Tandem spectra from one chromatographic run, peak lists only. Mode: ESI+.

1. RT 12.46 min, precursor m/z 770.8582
108.0790, 94;
146.1141, 55;
158.9636, 455;
159.9628, 77;
226.9510, 1000;
227.0613, 60;
227.9576, 92;
228.9582, 68;
235.1361, 75;
264.0847, 57;
290.9125, 62;
294.9385, 138;
362.9248, 489;
363.9230, 61;
364.9353, 60;
381.2032, 57;
408.2263, 60;
430.9122, 417;
431.9212, 59;
432.9196, 69;
434.8663, 57;
449.1808, 57;
496.9305, 61;
498.9019, 367;
499.9213, 94;
548.4283, 55;
566.7474, 60;
566.8843, 242;
566.9464, 60;
567.8818, 53;
605.0861, 61;
614.4240, 56;
634.8749, 296;
689.7654, 78;
702.4047, 53;
702.8623, 92

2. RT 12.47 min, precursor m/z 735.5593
113.0618, 90;
158.9647, 321;
195.1247, 94;
203.0634, 83;
207.0999, 566;
208.1045, 223;
217.0783, 79;
218.9237, 97;
223.1611, 86;
226.9535, 1000;
228.9544, 86;
235.1382, 85;
249.1396, 81;
297.1030, 81;
320.8535, 76;
335.2250, 79;
337.2314, 607;
338.2362, 178;
339.2527, 110;
362.9283, 398;
381.2110, 77;
430.9103, 177;
431.9312, 81;
432.9137, 83;
456.8484, 81;
498.8889, 115;
498.9062, 112;
566.8942, 117;
600.9806, 77;
631.3272, 83;
634.8843, 77;
694.3416, 79;
700.9495, 81;
702.8516, 146;
732.8202, 106;
735.5540, 283

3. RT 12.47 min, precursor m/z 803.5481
146.1178, 511;
158.9629, 331;
207.1008, 186;
226.9518, 1000;
227.9541, 93;
242.9272, 97;
261.2300, 95;
294.9409, 203;
337.2344, 607;
344.2345, 110;
354.9105, 82;
360.2205, 93;
362.9271, 270;
364.9381, 101;
379.1813, 93;
385.2866, 82;
400.1835, 93;
403.1832, 80;
420.3083, 120;
421.0734, 86;
430.9109, 139;
449.2021, 105;
494.5673, 91;
495.5694, 82;
498.9008, 150;
500.9450, 97;
566.8885, 171;
596.7820, 108;
622.8444, 82;
634.8751, 260;
666.8289, 93;
735.5533, 165;
736.5529, 173;
736.6100, 103;
737.5714, 158;
770.8373, 116

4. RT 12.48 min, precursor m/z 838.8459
158.9632, 317;
175.9533, 48;
226.9511, 1000;
227.9564, 86;
242.9234, 58;
274.1507, 42;
280.1412, 48;
294.9320, 53;
319.2586, 53;
329.8863, 51;
341.2103, 45;
362.9243, 300;
372.1187, 42;
430.9149, 450;
431.9123, 48;
432.9307, 53;
441.2945, 42;
450.1986, 43;
498.8970, 163;
558.8911, 48;
566.8876, 326;
567.8098, 52;
568.8816, 99;
585.5366, 48;
633.5136, 86;
634.8726, 298;
635.8748, 58;
636.8961, 44;
702.8604, 318;
703.8766, 51;
704.8755, 75;
722.7802, 51;
726.3322, 54;
770.8502, 159;
771.9723, 52;
838.8404, 112

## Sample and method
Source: Cyanobacteria
Mass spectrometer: maXis
Preparation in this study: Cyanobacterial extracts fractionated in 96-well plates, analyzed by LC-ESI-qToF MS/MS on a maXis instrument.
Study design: A library of chromatographic fractions from cyanobacteria collections was profiled by LC-MS/MS for molecular networking and natural product discovery. Runs are plate-well fractions plus DMSO and solvent blanks; no treatment comparison is designed.
Sample: method: LC-ESI-qToF MS/MS, maXis
Dataset: Cyanobacteria
Repository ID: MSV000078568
